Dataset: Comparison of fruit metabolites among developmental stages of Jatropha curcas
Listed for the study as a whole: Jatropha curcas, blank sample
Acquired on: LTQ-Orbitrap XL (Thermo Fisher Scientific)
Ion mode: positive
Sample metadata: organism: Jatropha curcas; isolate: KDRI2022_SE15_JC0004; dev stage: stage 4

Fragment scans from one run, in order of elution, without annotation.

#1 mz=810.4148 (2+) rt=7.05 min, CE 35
strong (>30%): 680.057 736.571
medium (5-30%): 666.056 681.042 722.636 737.484 787.711 788.500 793.476 801.724 1065.373 1164.359 1165.458 1221.391

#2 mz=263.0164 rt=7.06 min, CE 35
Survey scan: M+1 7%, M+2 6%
strong (>30%): 245.034
medium (5-30%): 172.076 216.108 217.083 218.092 220.853 226.078 227.090 228.122 232.970 244.004 246.051
weak (<5%): 134.101 200.060

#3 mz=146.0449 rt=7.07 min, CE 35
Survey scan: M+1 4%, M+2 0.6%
strong (>30%): 118.021 126.981
medium (5-30%): 72.049 74.035 99.030 100.056 128.002
weak (<5%): 85.085 119.107 129.061 130.040

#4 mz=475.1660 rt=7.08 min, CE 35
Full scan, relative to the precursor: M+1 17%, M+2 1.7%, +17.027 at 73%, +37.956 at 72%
strong (>30%): 153.124 284.877 322.752 325.126 342.907 456.965
medium (5-30%): 254.955 268.914 272.905 294.926 456.326 458.224
weak (<5%): 231.068 304.802

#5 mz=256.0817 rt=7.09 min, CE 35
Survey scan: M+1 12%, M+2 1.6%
strong (>30%): 124.048

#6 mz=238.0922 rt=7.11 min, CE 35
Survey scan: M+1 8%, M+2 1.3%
strong (>30%): 220.052
medium (5-30%): 90.036 221.090
weak (<5%): 172.075 184.003 202.043 202.944

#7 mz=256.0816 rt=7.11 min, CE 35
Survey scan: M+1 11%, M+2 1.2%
strong (>30%): 124.103

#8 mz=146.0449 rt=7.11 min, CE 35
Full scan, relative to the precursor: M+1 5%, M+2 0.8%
strong (>30%): 118.089 126.992 128.044
medium (5-30%): 71.972 74.044 87.046 99.090 100.043 117.086 129.057
weak (<5%): 85.003 101.106 119.068 130.100

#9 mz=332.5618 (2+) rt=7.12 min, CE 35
strong (>30%): 123.062 314.159 524.012 541.888
medium (5-30%): 136.144 152.112 170.081 315.197
weak (<5%): 108.187 232.191 428.089

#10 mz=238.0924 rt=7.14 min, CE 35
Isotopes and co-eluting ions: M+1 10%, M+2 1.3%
strong (>30%): 220.060
medium (5-30%): 86.107 202.076 221.011
weak (<5%): 90.069 172.058 183.992 192.138 202.901

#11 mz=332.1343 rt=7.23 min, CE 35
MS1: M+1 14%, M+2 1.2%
strong (>30%): 314.116
medium (5-30%): 152.062 170.072
weak (<5%): 108.072 136.062

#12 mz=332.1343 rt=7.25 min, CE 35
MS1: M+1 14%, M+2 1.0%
strong (>30%): 314.141
medium (5-30%): 152.070 170.098 315.145
weak (<5%): 108.126 136.056 286.876
